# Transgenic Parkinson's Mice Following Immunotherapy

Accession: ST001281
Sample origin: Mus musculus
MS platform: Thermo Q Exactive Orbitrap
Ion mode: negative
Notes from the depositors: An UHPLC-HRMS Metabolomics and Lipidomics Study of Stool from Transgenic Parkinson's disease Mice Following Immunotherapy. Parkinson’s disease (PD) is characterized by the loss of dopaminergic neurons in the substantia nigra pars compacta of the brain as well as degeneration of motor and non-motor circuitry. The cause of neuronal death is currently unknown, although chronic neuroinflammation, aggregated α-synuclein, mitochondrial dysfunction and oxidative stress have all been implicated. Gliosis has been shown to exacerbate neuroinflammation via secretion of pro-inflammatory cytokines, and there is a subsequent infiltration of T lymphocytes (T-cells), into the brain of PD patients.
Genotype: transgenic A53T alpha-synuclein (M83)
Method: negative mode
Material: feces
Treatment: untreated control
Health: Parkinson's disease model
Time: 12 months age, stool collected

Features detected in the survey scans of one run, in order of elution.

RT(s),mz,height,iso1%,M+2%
80,572.852,1.2e4,-,-
81,682.885,4.8e4,-,-
81,271.228,2.2e4,-,-
81,1070.748,1.7e4,-,-
81,1095.766,1.3e4,-,-
81,607.409,4.1e4,34,-
81,823.818,1.6e4,-,-
82,609.256,2.4e4,-,-
82,212.883,2.1e4,-,-
82,248.927,2.0e4,-,-
82,452.278,1.5e4,-,-
82,587.275,1.4e4,-,-
82,650.811,1.4e4,-,-
82,384.854,2.3e4,-,-
82,941.763,1.9e4,-,-
82,226.943,1.3e4,-,-
83,1120.762,1.5e4,-,-
83,723.802,1.4e4,-,-
84,248.922,4.2e4,-,-
84,249.005,3.4e4,-,-
84,248.911,1.7e4,-,-
84,378.893,1.6e4,-,-
84,932.776,1.6e4,-,-
84,678.446,5.4e4,42,-
84,655.893,1.4e4,-,-
84,594.836,1.3e4,-,-
85,212.945,2.5e4,-,-
85,520.877,1.7e4,-,-
85,959.792,1.5e4,-,-
85,615.900,1.4e4,-,-
85,386.822,1.7e4,-,-
85,314.083,1.3e4,-,-
85,317.875,1.2e4,-,-
86,650.811,1.6e4,-,-
86,249.002,3.6e4,-,-
86,385.017,2.2e4,-,-
86,384.862,2.1e4,-,-
86,248.935,1.7e4,-,-
87,380.914,1.4e4,-,-
87,312.904,1.3e4,-,-
87,838.788,1.8e4,-,-
87,403.285,1.4e4,-,-
88,750.872,3.6e4,-,-
88,920.823,1.7e4,-,-
88,433.332,1.3e4,-,-
89,212.882,3.0e4,-,-
89,248.993,2.3e4,-,-
89,806.839,1.4e4,-,-
89,1073.769,1.4e4,-,-
89,593.393,1.7e4,-,-
89,640.911,1.4e4,-,-
90,546.909,5.0e4,-,-
90,212.894,1.7e4,-,-
90,514.924,1.7e4,-,-
90,384.894,1.5e4,-,-
90,248.989,1.3e4,-,-
90,590.801,1.3e4,-,-
91,1089.751,1.7e4,-,-
91,212.897,2.1e4,-,-
91,391.285,1.5e4,-,-
92,838.790,1.6e4,-,-
92,470.872,1.4e4,-,-
92,384.865,1.3e4,-,-
92,356.105,3.1e4,-,-
92,602.812,1.9e4,-,-
92,560.883,1.3e4,-,-
93,1106.719,2.2e4,-,-
93,520.877,1.8e4,-,-
93,212.927,1.5e4,-,-
93,1460.699,1.4e4,-,-
94,614.818,1.4e4,-,-
95,524.335,1.8e4,-,-
95,650.811,1.5e4,-,-
95,248.985,1.4e4,-,-
96,942.813,2.3e4,-,-
96,790.865,1.6e4,-,-
96,826.771,1.4e4,-,-
96,428.930,1.3e4,-,-
97,212.945,3.3e4,-,-
97,696.858,1.6e4,-,-
97,1100.780,1.3e4,-,-
98,422.932,3.9e4,-,-
98,248.993,2.3e4,-,-
98,212.937,2.0e4,-,-
98,918.803,1.4e4,-,-
98,782.829,1.3e4,-,-
99,356.105,3.5e4,-,-
99,436.283,4.2e4,-,-
99,519.918,3.5e4,-,-
99,1189.754,1.7e4,-,-
99,317.875,1.3e4,-,-
99,384.999,1.3e4,-,-
100,974.762,1.5e4,-,-
100,562.798,1.3e4,-,-
101,385.015,1.5e4,-,-
101,1466.717,1.5e4,-,-
101,580.866,1.2e4,-,-
101,819.794,1.2e4,-,-
101,520.877,1.7e4,-,-
102,650.811,1.6e4,-,-
103,944.810,1.5e4,-,-
103,1042.815,1.3e4,-,-
103,254.899,1.2e4,-,-
103,248.908,2.1e4,-,-
103,248.919,5.4e4,-,-
103,212.878,4.2e4,-,-
103,384.856,3.6e4,-,-
103,385.020,2.1e4,-,-
103,226.943,1.6e4,-,-
104,212.897,2.4e4,-,-
104,212.928,1.8e4,-,-
104,384.976,1.5e4,-,-
104,1208.743,1.3e4,-,-
105,814.806,3.1e4,-,-
105,271.228,2.3e4,-,-
105,557.355,2.0e4,-,-
105,528.871,1.5e4,-,-
106,758.309,1.4e4,-,-
106,826.771,1.3e4,-,-
106,494.325,6.5e4,-,-
106,385.011,2.3e4,-,-
106,514.852,2.3e4,-,-
106,696.859,1.4e4,-,-
107,356.105,4.2e4,-,-
107,495.329,2.0e4,-,-
107,345.894,1.2e4,-,-
108,805.821,3.6e4,-,-
108,380.914,1.4e4,-,-
108,771.867,4.6e4,-,-
108,812.807,4.3e4,-,-
108,635.892,4.1e4,-,-
108,312.904,1.5e4,-,-
108,838.851,1.3e4,-,-
109,456.846,1.3e4,-,-
109,602.849,1.4e4,-,-
109,942.780,1.3e4,-,-
109,384.872,1.3e4,-,-
109,940.792,4.4e4,-,-
109,650.811,1.7e4,-,-
109,520.962,1.6e4,-,-
109,562.797,1.2e4,-,-
109,425.889,1.2e4,-,-
110,248.997,3.9e4,-,-
110,212.940,3.0e4,-,-
110,462.299,2.2e4,-,-
110,926.809,1.5e4,-,-
110,521.022,1.5e4,-,-
111,806.808,3.8e4,-,-
111,811.373,2.0e4,-,-
111,240.855,1.5e4,-,-
111,248.915,2.3e4,-,-
111,734.790,6.4e4,23,71
111,249.003,4.2e4,-,-
111,248.925,3.9e4,-,-
111,811.809,3.9e4,-,-
111,212.882,3.4e4,-,-
111,212.945,3.2e4,-,-
111,385.018,2.7e4,-,-
111,743.384,1.5e4,-,-
111,723.802,1.5e4,-,-
111,567.902,1.3e4,-,-
111,236.908,1.3e4,-,-
111,383.855,1.2e4,-,-
112,298.957,1.3e4,-,-
112,520.877,2.3e4,-,-
112,248.985,1.8e4,-,-
112,591.824,1.8e4,-,-
112,560.883,1.5e4,-,-
112,384.983,1.3e4,-,-
113,772.863,3.2e4,-,-
113,671.839,3.0e4,-,-
113,677.402,1.4e4,-,-
114,636.889,2.7e4,-,-
114,592.820,1.5e4,-,-
114,212.878,3.4e4,-,-
114,384.856,2.9e4,-,-
114,852.742,2.5e4,-,-
114,248.935,2.1e4,-,-
114,212.897,2.1e4,-,-
115,248.931,1.4e4,-,-
115,951.771,1.3e4,-,-
115,838.788,1.3e4,-,-
115,312.904,1.2e4,-,-
116,212.942,2.9e4,-,-
116,248.985,1.6e4,-,-
116,212.931,1.3e4,-,-
116,312.172,1.3e4,-,-
116,1126.780,1.3e4,-,-
117,356.105,3.5e4,-,-
117,733.823,2.0e4,-,-
118,212.897,2.1e4,-,-
118,327.901,2.0e4,-,-
118,385.020,1.4e4,-,-
120,212.874,1.7e4,-,-
120,615.900,1.3e4,-,-
120,212.937,1.4e4,-,-
120,248.924,3.0e4,-,-
120,212.928,1.3e4,-,-
120,562.797,1.3e4,-,-
121,477.344,1.5e4,-,-
